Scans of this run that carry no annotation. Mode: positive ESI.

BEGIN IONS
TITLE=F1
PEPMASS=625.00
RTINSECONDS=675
95.086 198
98.962 721
100.076 549
100.957 257
109.101 160
124.087 380
124.964 240
201.047 999
229.141 182
256.264 214
279.094 973
280.096 160
283.265 207
301.076 424
368.428 226
385.180 334
399.308 397
429.316 203
443.335 679
444.338 146
473.342 170
479.263 190
487.360 489
496.326 138
512.505 805
513.507 238
531.388 262
575.412 169
END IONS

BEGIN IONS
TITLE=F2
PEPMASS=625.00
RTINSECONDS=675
69.993 188
95.086 220
98.962 662
100.076 646
100.957 261
124.087 365
124.965 223
201.047 997
229.142 191
256.265 202
270.280 249
279.094 999
280.097 178
283.265 202
301.076 426
368.426 170
385.180 403
399.309 445
429.318 198
443.335 686
444.339 171
479.265 204
487.361 493
496.329 189
512.504 688
513.507 188
531.388 321
575.414 202
END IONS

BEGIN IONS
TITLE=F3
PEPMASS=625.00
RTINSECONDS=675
69.994 198
84.959 167
95.086 198
98.962 764
100.076 675
100.957 265
124.087 405
124.964 225
201.047 933
229.141 233
250.179 169
270.280 445
279.094 999
283.264 209
301.077 396
355.283 164
368.425 188
385.179 432
399.309 441
429.320 240
443.335 761
479.263 211
487.361 503
496.332 191
512.505 511
513.510 167
531.390 295
575.414 174
END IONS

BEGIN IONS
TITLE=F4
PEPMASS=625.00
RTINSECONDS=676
69.994 195
84.960 155
95.086 168
98.962 714
100.076 612
100.958 273
124.088 444
124.965 236
158.155 219
201.047 984
229.142 219
250.179 181
270.280 631
279.095 999
280.098 207
301.076 335
368.425 172
385.180 470
399.309 407
429.320 218
443.334 703
444.341 160
473.343 154
479.262 200
487.361 470
512.504 381
531.387 251
575.412 178
END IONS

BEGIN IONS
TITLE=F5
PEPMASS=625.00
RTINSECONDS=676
69.994 181
84.960 185
98.962 813
100.076 599
100.958 308
124.087 463
124.965 197
158.154 310
196.133 174
201.047 916
229.142 191
250.178 183
270.279 843
279.094 999
280.098 165
301.076 437
355.281 159
368.426 178
385.179 427
399.308 437
429.317 207
443.335 710
473.346 185
479.262 178
487.361 444
512.504 269
531.388 247
575.411 200
END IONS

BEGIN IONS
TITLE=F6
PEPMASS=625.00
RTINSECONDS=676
69.993 179
84.960 164
98.962 719
100.076 639
100.957 278
124.087 370
124.966 220
158.155 352
196.133 266
201.047 975
229.142 188
270.280 999
271.282 166
279.093 979
280.097 178
301.076 360
355.282 147
368.427 179
385.179 474
399.309 427
429.320 196
443.334 671
473.347 175
479.263 198
487.361 488
512.503 224
531.388 289
575.414 194
END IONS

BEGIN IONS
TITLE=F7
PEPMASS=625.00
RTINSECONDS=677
69.994 173
84.960 167
98.962 644
100.076 530
100.957 238
124.087 395
124.965 204
158.154 359
196.134 374
201.047 891
210.149 281
214.145 173
229.141 171
270.280 999
271.283 179
279.094 925
280.098 166
301.075 361
355.283 166
368.426 169
385.179 433
399.308 363
443.335 595
479.263 186
487.360 414
512.507 197
531.387 256
575.414 158
END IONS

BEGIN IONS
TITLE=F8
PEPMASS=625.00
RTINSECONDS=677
69.994 181
98.962 671
100.077 597
100.958 263
124.087 391
124.965 216
158.155 343
196.133 561
201.047 861
210.149 390
214.144 253
229.142 201
270.281 878
279.094 999
280.096 177
301.077 375
368.424 155
376.319 263
385.179 472
399.310 432
429.321 208
443.335 639
444.339 169
479.264 204
487.359 350
531.388 260
541.348 161
575.413 156
END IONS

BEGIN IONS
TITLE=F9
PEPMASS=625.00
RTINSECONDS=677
69.994 213
98.962 732
100.076 579
100.958 279
124.087 381
124.965 240
158.155 241
196.133 723
201.047 979
210.150 600
214.145 388
228.160 195
229.142 194
270.280 763
279.095 999
280.099 167
301.076 396
368.426 183
376.318 530
385.180 483
399.310 383
429.320 200
443.335 697
479.263 218
487.362 481
531.389 331
541.350 203
575.417 222
END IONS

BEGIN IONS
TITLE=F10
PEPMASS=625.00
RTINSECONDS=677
69.994 202
95.086 163
98.962 695
100.076 633
100.957 277
124.088 368
124.965 197
158.154 179
196.134 999
201.047 910
210.149 678
214.144 461
228.160 228
229.143 198
270.280 501
279.094 919
301.077 352
376.319 814
377.322 172
385.179 464
399.308 372
429.318 176
443.334 645
479.262 188
487.363 395
531.388 266
541.349 231
575.416 202
END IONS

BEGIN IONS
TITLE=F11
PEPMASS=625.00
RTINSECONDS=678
98.962 521
100.076 494
100.958 229
124.087 306
124.965 184
196.134 918
201.047 734
210.149 659
214.144 450
228.160 212
229.141 149
270.279 324
279.094 759
280.097 150
301.077 298
376.319 999
377.322 238
385.179 423
399.309 341
429.319 156
441.299 175
443.334 551
473.345 150
479.263 159
487.361 366
527.336 161
531.388 215
541.349 240
END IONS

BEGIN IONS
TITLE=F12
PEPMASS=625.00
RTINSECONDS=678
69.994 123
98.962 387
100.076 323
100.957 132
124.087 209
124.965 132
196.133 715
201.047 547
210.149 492
214.144 299
228.160 168
229.142 126
270.280 161
279.094 544
280.096 117
301.075 238
376.319 999
377.324 209
385.180 273
399.309 230
429.320 119
441.297 101
443.334 361
479.265 125
487.361 277
527.332 128
531.386 161
541.348 185
END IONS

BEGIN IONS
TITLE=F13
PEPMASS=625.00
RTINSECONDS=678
69.994 114
95.086 88
98.962 350
100.076 292
100.958 138
124.087 196
124.965 95
196.134 638
201.047 509
210.150 446
214.145 305
228.161 153
229.142 90
270.282 112
279.094 498
301.077 194
376.319 999
377.323 225
385.179 253
399.309 194
429.319 97
443.335 351
473.346 93
479.263 116
487.361 217
527.333 104
531.388 118
541.349 163
END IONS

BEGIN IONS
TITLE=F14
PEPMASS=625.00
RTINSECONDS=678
69.994 114
84.960 107
98.962 377
100.076 354
100.957 138
124.087 242
124.965 129
196.133 677
201.047 570
210.149 477
214.144 331
228.160 163
229.143 116
279.094 621
280.098 102
301.076 220
376.319 999
377.323 231
385.180 264
399.310 231
429.319 109
441.299 103
443.334 373
473.345 116
487.361 236
527.333 116
531.387 153
541.351 182
END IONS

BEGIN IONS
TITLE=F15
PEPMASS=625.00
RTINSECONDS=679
69.994 140
98.962 545
100.076 461
100.958 239
124.087 312
124.965 179
196.134 897
201.047 725
210.150 654
214.145 433
228.160 200
229.142 157
279.095 803
280.097 144
301.077 256
376.319 999
377.322 278
385.179 357
399.309 325
441.297 171
443.336 511
473.346 140
479.262 163
487.361 358
527.334 139
531.386 206
541.349 209
575.417 140
END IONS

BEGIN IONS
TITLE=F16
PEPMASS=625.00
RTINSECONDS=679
69.994 205
98.962 618
100.076 631
100.957 247
124.087 423
124.966 217
196.134 999
201.047 970
210.149 739
214.144 490
228.159 242
229.143 228
279.095 996
301.077 369
368.427 170
376.320 991
377.322 221
385.179 431
399.309 422
429.321 179
441.296 172
443.334 647
479.264 219
487.361 484
527.332 171
531.388 264
541.349 286
575.414 196
END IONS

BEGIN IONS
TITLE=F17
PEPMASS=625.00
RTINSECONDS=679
95.087 160
98.962 634
100.076 642
100.958 294
124.088 426
124.966 240
196.133 891
201.047 825
210.149 599
214.144 417
228.160 221
229.142 214
279.094 999
280.097 194
301.076 338
376.319 657
385.180 388
399.309 394
427.246 164
429.319 197
443.335 646
473.345 170
479.262 213
487.361 442
527.335 167
531.387 221
541.347 242
575.416 215
END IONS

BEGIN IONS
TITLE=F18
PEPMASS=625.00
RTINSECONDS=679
69.994 183
98.962 663
100.076 556
100.958 250
124.087 372
124.965 224
196.135 677
201.047 906
210.150 496
214.145 301
228.160 162
229.141 197
270.280 145
279.094 999
280.097 157
301.077 373
319.226 156
376.319 374
385.178 327
399.309 368
429.318 180
443.335 605
444.340 147
479.264 190
487.361 424
531.386 254
541.349 162
575.414 179
END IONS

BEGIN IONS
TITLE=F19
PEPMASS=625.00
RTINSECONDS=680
69.994 147
84.960 125
98.962 603
100.076 505
100.957 214
124.087 342
124.965 226
196.134 419
201.046 737
210.149 328
214.144 174
229.142 166
270.282 128
279.095 999
280.098 154
301.077 319
368.425 127
376.318 207
385.179 314
399.310 287
429.321 153
443.334 462
444.340 119
473.343 140
479.264 161
487.362 300
531.387 202
538.521 137
END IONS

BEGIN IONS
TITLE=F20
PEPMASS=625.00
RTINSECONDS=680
69.995 192
98.962 713
100.076 592
100.958 232
124.087 422
124.965 221
196.133 372
201.047 977
210.150 265
214.145 181
229.141 209
279.095 999
280.098 194
301.076 343
368.427 153
369.297 185
376.320 276
385.180 331
399.309 434
429.317 184
443.335 593
444.338 159
473.344 165
479.265 195
487.361 409
531.387 207
538.521 246
575.413 162
END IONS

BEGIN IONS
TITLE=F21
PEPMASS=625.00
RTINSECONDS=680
69.994 171
98.961 583
100.076 572
100.958 270
124.087 357
124.965 176
133.087 141
196.134 224
201.047 912
210.149 146
214.144 131
229.143 231
279.095 999
280.098 163
301.076 377
355.284 132
369.298 288
376.319 365
385.179 277
399.310 384
429.319 169
443.335 541
444.340 130
479.265 190
487.362 368
531.389 191
538.521 275
575.413 152
END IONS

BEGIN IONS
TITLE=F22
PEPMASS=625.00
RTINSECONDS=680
95.086 181
98.962 623
100.076 591
100.957 236
124.086 371
124.965 257
196.134 165
201.047 999
229.141 192
279.094 993
280.098 189
301.076 423
319.224 149
325.273 174
355.284 154
369.298 546
376.319 733
377.322 181
385.179 237
399.310 391
413.325 181
429.320 176
443.334 593
479.260 162
481.316 155
487.361 420
531.386 223
538.520 300
END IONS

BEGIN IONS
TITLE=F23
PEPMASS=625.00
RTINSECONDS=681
69.994 148
95.086 148
98.962 579
100.076 478
100.957 205
124.088 366
124.965 200
133.088 142
201.047 799
229.141 150
279.094 887
280.098 170
301.076 283
325.272 173
369.299 775
370.302 166
376.319 999
377.322 229
385.179 190
399.307 333
413.323 277
429.319 163
443.335 541
479.261 159
481.315 176
487.362 321
531.388 212
538.521 291
END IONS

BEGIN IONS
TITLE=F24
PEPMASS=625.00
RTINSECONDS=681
69.994 121
95.086 128
98.962 380
100.076 308
100.958 168
124.087 268
124.965 125
201.047 601
229.143 132
279.094 638
280.098 121
301.076 222
325.271 138
369.298 737
370.301 148
376.319 999
377.323 212
385.178 126
399.308 216
413.324 366
443.335 391
457.350 129
479.262 118
481.314 137
487.361 242
501.376 116
531.387 142
538.520 164
END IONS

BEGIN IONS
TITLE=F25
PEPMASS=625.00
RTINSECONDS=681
95.086 103
98.962 344
100.076 324
100.958 145
124.087 218
124.965 124
201.047 421
229.141 108
279.094 444
301.077 177
325.272 122
369.298 756
370.302 155
376.319 999
377.322 205
385.180 98
399.308 169
413.324 447
414.328 116
429.319 111
443.335 301
457.350 223
479.263 94
481.314 110
487.361 202
501.377 108
531.388 116
538.520 114
END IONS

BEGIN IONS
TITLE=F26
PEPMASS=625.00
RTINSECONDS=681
95.086 117
98.962 339
100.076 279
100.957 116
124.087 202
124.965 113
133.086 111
201.046 462
279.094 515
284.296 112
301.076 180
325.272 120
369.298 933
370.303 190
376.319 999
377.323 204
399.309 186
413.323 765
414.326 144
429.319 117
443.335 330
457.350 362
473.345 102
487.359 209
501.375 204
531.387 122
545.403 124
589.430 108
END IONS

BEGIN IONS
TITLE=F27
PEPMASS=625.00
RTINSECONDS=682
95.087 117
98.962 317
100.076 324
100.958 115
124.088 196
124.965 115
133.086 103
201.047 474
229.144 105
279.095 474
284.295 132
301.076 148
369.298 999
370.301 179
376.319 956
377.323 174
399.308 169
413.324 999
414.327 183
443.334 293
457.351 533
458.355 145
479.265 104
487.361 193
501.377 245
531.388 106
545.403 168
589.430 161
END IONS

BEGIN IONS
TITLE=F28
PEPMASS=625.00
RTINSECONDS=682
95.086 84
98.962 243
100.076 253
100.958 89
124.087 153
133.086 105
201.047 401
229.142 98
279.093 421
280.097 88
284.295 114
301.076 193
369.298 750
370.301 142
376.319 512
377.321 105
399.309 163
413.324 999
414.328 214
443.335 227
457.349 648
458.354 144
487.361 154
501.377 304
502.381 80
531.386 80
545.403 197
589.430 178
END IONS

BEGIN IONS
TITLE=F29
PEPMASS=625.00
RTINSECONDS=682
98.962 198
100.076 187
100.958 87
124.087 130
124.965 73
133.087 112
201.047 292
279.094 319
284.296 133
301.076 112
369.298 713
370.301 122
376.320 292
399.309 107
413.324 999
414.327 191
443.335 207
457.350 772
458.354 184
479.264 70
487.360 126
501.377 392
502.381 87
531.387 82
545.403 261
546.407 69
589.429 197
590.433 72
END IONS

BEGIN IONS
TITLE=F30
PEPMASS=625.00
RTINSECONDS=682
98.962 202
100.076 183
100.957 70
124.087 119
124.965 72
133.086 106
201.047 304
229.143 74
279.094 300
284.295 119
301.075 105
369.298 579
370.300 105
376.319 148
399.309 118
413.324 999
414.327 210
443.335 183
457.350 882
458.354 207
473.345 69
487.360 124
501.377 492
502.381 121
531.388 69
545.402 292
546.405 75
589.429 231
END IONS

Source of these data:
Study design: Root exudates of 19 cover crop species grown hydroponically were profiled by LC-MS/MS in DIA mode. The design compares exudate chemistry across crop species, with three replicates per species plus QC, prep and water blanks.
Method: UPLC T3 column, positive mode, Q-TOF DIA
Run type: pooled QC
Study: CoverCrop RootExudates LCMS/MS DIA
Accession: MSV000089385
